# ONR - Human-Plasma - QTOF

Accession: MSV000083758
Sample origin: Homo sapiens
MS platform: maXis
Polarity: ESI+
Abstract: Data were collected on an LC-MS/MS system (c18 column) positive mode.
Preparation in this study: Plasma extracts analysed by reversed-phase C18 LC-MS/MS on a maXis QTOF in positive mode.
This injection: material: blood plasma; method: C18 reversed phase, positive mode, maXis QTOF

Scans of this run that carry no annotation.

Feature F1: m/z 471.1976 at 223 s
435.2166[49]
436.2212[30]
471.1982[999]

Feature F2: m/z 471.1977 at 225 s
108.0461[48]
156.0760[46]
435.2208[74]
436.2314[64]
471.1955[999]

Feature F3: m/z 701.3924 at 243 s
622.0400[35]
644.0121[237]
701.3942[999]

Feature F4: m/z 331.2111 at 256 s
138.0591[56]
240.0903[53]
243.1583[97]
255.1133[119]
331.2085[999]

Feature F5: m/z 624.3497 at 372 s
255.2111[29]
331.9518[12]
351.9616[11]
393.9709[25]
413.9759[18]
415.9737[18]
455.9852[25]
475.9939[24]
477.9882[45]
540.0057[121]
541.0073[16]
558.0173[40]
622.0287[999]

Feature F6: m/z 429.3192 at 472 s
143.9977[28]
162.9458[60]
198.9651[34]
311.2972[116]
371.1901[46]
404.3118[29]
417.3192[49]
417.8187[83]
427.2127[62]
429.3183[999]

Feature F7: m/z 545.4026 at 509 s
137.0971[47]
545.4035[999]

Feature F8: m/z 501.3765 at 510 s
80.9498[43]
501.3752[999]

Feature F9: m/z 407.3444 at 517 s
124.9995[69]
184.0731[999]
185.0752[36]
262.2530[53]
264.2684[436]
265.2722[104]

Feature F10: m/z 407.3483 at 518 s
86.0976[98]
125.0001[70]
166.0639[46]
184.0729[999]
185.0776[87]
262.2513[113]
264.2683[472]
265.2729[56]

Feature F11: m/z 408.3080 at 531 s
81.0213[31]
86.0973[58]
125.0006[109]
178.1232[31]
184.0738[999]
185.0757[104]
250.1739[66]
262.2535[150]
264.2675[511]
265.2731[154]
266.1709[48]

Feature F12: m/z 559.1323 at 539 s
123.0431[29]
184.0744[18]
223.0630[23]
224.0713[19]
225.0564[21]
227.0361[22]
264.2704[20]
281.0477[19]
283.0479[21]
285.0092[21]
287.0078[38]
299.0631[18]
301.0638[40]
356.0691[21]
357.0680[58]
358.0671[34]
372.0960[17]
559.1323[999]

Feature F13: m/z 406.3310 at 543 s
82.0655[24]
83.0856[24]
86.0976[49]
124.9998[73]
184.0735[999]
185.0724[44]
262.2518[248]
263.2585[31]
264.2689[421]
265.2715[52]
360.3210[25]

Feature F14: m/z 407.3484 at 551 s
86.0966[75]
124.9996[113]
166.0630[26]
184.0738[999]
185.0786[80]
262.2531[148]
264.2685[502]
265.2694[156]
405.1779[27]

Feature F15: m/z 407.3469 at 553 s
86.0963[36]
93.0687[17]
105.0699[17]
124.9999[53]
145.0187[17]
173.0082[19]
184.0733[999]
185.0793[46]
224.0988[21]
262.2542[145]
264.2685[339]
265.2706[46]
347.1814[21]

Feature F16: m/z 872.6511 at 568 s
86.0967[45]
123.0432[43]
146.9805[47]
184.0735[999]
750.5795[68]
809.6450[166]
810.6564[128]
811.6526[86]
813.5764[165]
814.5773[71]
872.6479[161]

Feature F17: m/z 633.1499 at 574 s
123.0431[16]
184.0733[25]
223.0651[41]
224.0625[32]
225.0552[48]
281.0488[32]
283.0479[19]
285.0083[42]
286.0138[40]
287.0009[37]
299.0612[30]
301.0664[22]
342.9994[17]
355.0685[43]
356.0719[48]
357.0670[112]
358.0642[34]
359.0343[18]
359.0680[16]
373.1013[19]
631.4286[23]
633.1512[999]

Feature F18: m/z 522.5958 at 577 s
270.3209[48]
522.5974[999]

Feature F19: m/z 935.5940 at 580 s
104.1067[49]
146.9833[36]
184.0687[64]
206.0534[81]
288.9762[65]
289.9825[55]
303.9893[43]
305.9810[999]
306.9848[183]
307.9779[38]
809.6507[52]
810.6479[51]
811.6688[35]
933.5742[40]
935.5890[311]

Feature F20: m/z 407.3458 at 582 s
82.0636[19]
83.0864[16]
86.0975[84]
95.0836[20]
124.9996[114]
184.0731[999]
185.0783[72]
186.0764[24]
262.2527[131]
264.2685[361]
265.2717[77]

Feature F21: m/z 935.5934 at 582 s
184.0777[35]
206.0595[49]
288.9798[36]
289.9866[39]
303.9852[92]
305.9799[999]
306.9810[189]
307.9811[35]
652.5885[34]
758.5891[40]
759.5921[50]
817.6539[44]
872.6544[36]
917.5892[34]
935.5857[321]

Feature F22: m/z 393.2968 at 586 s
123.0449[37]
124.9987[63]
149.0234[781]
150.0267[45]
184.0729[999]
184.8865[48]
185.0771[78]
233.1154[56]
262.2528[36]
264.2662[399]
265.2701[151]
340.3600[53]
393.2987[47]

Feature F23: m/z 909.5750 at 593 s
123.0413[48]
184.0749[139]
265.9894[59]
283.0197[53]
283.9975[367]
284.9967[50]
286.9891[49]
303.9872[53]
305.9795[999]
306.9770[56]
307.9816[59]
612.6136[59]
630.6168[119]
631.6130[49]
909.5763[345]

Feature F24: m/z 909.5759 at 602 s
86.0966[71]
179.1068[59]
184.0730[94]
206.0553[83]
265.9845[74]
266.9975[118]
268.0107[65]
283.0182[118]
283.9955[301]
285.0035[76]
303.9821[63]
305.9821[999]
306.9825[160]
612.6151[65]
630.6135[83]
891.5691[55]
909.5774[340]

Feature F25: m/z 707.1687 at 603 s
123.0413[30]
184.0751[137]
223.0631[64]
225.0638[29]
281.0523[27]
282.0544[26]
299.0616[31]
300.0618[37]
301.0577[45]
355.0696[87]
356.0660[62]
357.0661[101]
358.0659[28]
359.0236[26]
360.0249[23]
361.0243[29]
371.1054[43]
372.1018[23]
373.0990[25]
429.0863[23]
431.0870[52]
707.1680[999]

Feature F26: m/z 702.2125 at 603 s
149.0451[179]
167.0558[79]
184.0738[256]
223.0644[373]
224.0618[99]
225.0436[144]
266.9999[161]
281.0529[191]
285.0099[217]
297.0795[82]
299.0608[374]
300.0626[93]
341.0207[153]
355.0704[999]
356.0699[298]
357.0671[187]
359.0293[372]
361.0219[81]
371.1002[345]
372.1032[107]
373.0991[79]
429.0887[263]

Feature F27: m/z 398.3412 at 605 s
86.0968[162]
121.0607[69]
123.0418[86]
125.0010[114]
184.0739[999]
184.8890[80]
262.2510[193]
264.2678[418]
310.3080[57]
312.3005[64]
379.3120[51]
380.3159[52]

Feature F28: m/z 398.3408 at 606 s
82.0644[51]
86.0983[74]
124.9996[137]
135.1156[55]
181.0867[51]
184.0728[999]
184.8874[106]
185.0756[54]
193.0813[58]
262.2531[127]
263.2576[64]
264.2688[358]
265.2747[64]

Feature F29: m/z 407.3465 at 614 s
71.0733[21]
86.0966[67]
124.9978[119]
184.0737[999]
185.0821[27]
209.0782[20]
239.0845[18]
262.2535[259]
263.2561[63]
264.2688[332]
265.2709[89]
266.2760[19]
405.1772[58]
405.2577[20]

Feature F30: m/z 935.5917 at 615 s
303.9894[65]
305.9814[999]
306.9909[87]
603.5386[43]
817.6742[58]
935.5918[350]

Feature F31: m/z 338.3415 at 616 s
88.0748[999]
102.0924[919]
116.1077[650]
121.1048[597]
184.8892[543]
338.3398[516]

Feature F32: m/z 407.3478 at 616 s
82.0658[20]
86.0969[97]
125.0009[101]
184.0729[999]
185.0757[79]
237.1092[25]
262.2533[230]
263.2543[37]
264.2685[338]
265.2739[72]
266.2738[18]
405.2541[37]
405.2955[20]

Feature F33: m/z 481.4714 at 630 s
137.0572[76]
198.1867[142]
225.2336[125]
226.2162[999]
227.2199[183]
239.0882[52]
243.2455[133]
254.2503[94]
263.1690[49]
281.2978[55]
282.2790[797]
283.2806[316]
295.1500[43]
299.3039[136]
300.3129[63]
310.3115[105]
339.1405[70]

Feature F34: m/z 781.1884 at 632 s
184.0731[338]
225.0614[41]
281.0534[36]
283.0510[42]
285.0119[27]
299.0631[71]
300.0627[40]
301.0614[46]
341.0190[38]
355.0702[140]
356.0702[108]
357.0676[167]
358.0705[35]
359.0254[34]
361.0257[65]
371.1032[27]
372.1031[28]
373.0949[41]
430.0919[39]
431.0874[44]
447.1162[27]
781.1874[999]

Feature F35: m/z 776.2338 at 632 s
149.0442[109]
184.0734[719]
223.0635[292]
225.0461[87]
266.9988[137]
281.0501[233]
285.0088[220]
297.0824[107]
299.0613[471]
300.0586[96]
301.0595[81]
341.0191[245]
355.0685[999]
356.0695[330]
357.0677[173]
359.0272[312]
360.0258[129]
371.0999[452]
372.1039[142]
429.0912[226]
430.0902[164]
445.1219[67]

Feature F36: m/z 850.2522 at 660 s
149.0457[82]
184.0731[85]
223.0639[235]
267.0040[80]
281.0493[169]
285.0107[151]
297.0809[88]
299.0616[343]
341.0183[135]
355.0706[999]
356.0701[391]
357.0672[224]
358.0697[90]
359.0288[286]
360.0309[137]
371.1012[417]
372.1006[174]
373.0965[93]
415.0374[65]
429.0886[325]
430.0931[78]
445.1198[112]

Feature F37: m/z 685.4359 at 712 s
685.4354[999]

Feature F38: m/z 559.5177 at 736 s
80.9485[29]
123.0410[49]
165.0490[26]
181.0833[44]
193.0835[26]
197.0816[26]
207.1006[22]
209.0795[27]
211.0933[21]
223.0938[36]
235.1301[21]
237.1109[41]
251.1257[23]
255.1164[40]
267.1193[38]
295.1538[33]
355.1694[22]
393.1851[26]
557.2900[34]
557.4206[30]
557.4951[36]
559.5179[999]

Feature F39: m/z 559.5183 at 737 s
121.0616[36]
123.0418[112]
124.0467[31]
137.0567[48]
158.9647[27]
179.0666[26]
181.0856[32]
197.0772[105]
205.0460[47]
209.0746[32]
226.9514[35]
237.1081[36]
251.1232[27]
253.1023[44]
255.1259[40]
311.1458[33]
329.1726[33]
341.1538[31]
367.2064[34]
557.4166[48]
557.4952[47]
559.5172[999]

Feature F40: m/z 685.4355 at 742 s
123.0401[106]
137.0576[64]
158.9648[60]
163.0708[50]
181.0836[167]
197.0788[151]
211.0988[48]
223.0916[52]
235.1311[52]
237.1063[65]
238.1103[55]
251.1242[54]
253.1040[53]
263.1251[60]
307.1171[54]
311.1400[73]
381.1891[59]
385.1868[58]
395.1692[55]
683.3446[81]
683.4286[76]
685.4364[999]

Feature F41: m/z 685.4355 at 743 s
90.9769[54]
123.0422[103]
137.0564[89]
179.0682[61]
181.0842[95]
193.0811[81]
197.0794[56]
209.0770[104]
218.9182[52]
251.1310[72]
255.1213[142]
277.1409[49]
295.1559[55]
309.1307[62]
311.1465[130]
329.1565[56]
353.1580[71]
551.2596[57]
683.3459[93]
683.4363[87]
683.6237[78]
685.4368[999]

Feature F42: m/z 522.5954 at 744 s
121.0628[30]
123.0418[76]
137.0563[35]
156.9884[26]
179.1050[24]
181.0816[66]
193.0842[27]
209.0799[72]
223.0959[39]
237.1124[41]
249.1097[37]
251.1261[33]
270.3147[67]
277.1405[32]
293.1409[28]
293.1674[26]
295.1496[23]
337.1642[24]
357.2010[23]
391.2136[23]
519.2602[28]
522.5960[999]

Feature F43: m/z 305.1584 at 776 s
91.0539[67]
167.9944[91]
249.1088[64]
303.1391[124]
305.1562[999]

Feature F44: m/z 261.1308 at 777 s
165.1159[33]
189.0903[100]
261.1301[999]

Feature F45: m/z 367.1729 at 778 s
121.0619[408]
123.0408[773]
137.0563[385]
163.0726[377]
179.0691[440]
179.1045[329]
181.0832[999]
195.1071[317]
209.0771[503]
221.0808[317]
223.0933[456]
237.1102[567]
279.1502[602]
309.1332[305]
365.1871[380]
367.1695[662]

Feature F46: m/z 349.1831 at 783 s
123.0413[44]
235.0943[56]
275.1111[44]
291.1176[38]
291.1549[44]
293.1376[60]
347.1675[156]
347.2530[43]
349.1833[999]

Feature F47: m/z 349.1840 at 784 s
80.9480[26]
163.0746[27]
175.0349[27]
181.0822[35]
235.0944[31]
291.1557[30]
293.1396[45]
347.1326[28]
347.1689[73]
349.1825[999]
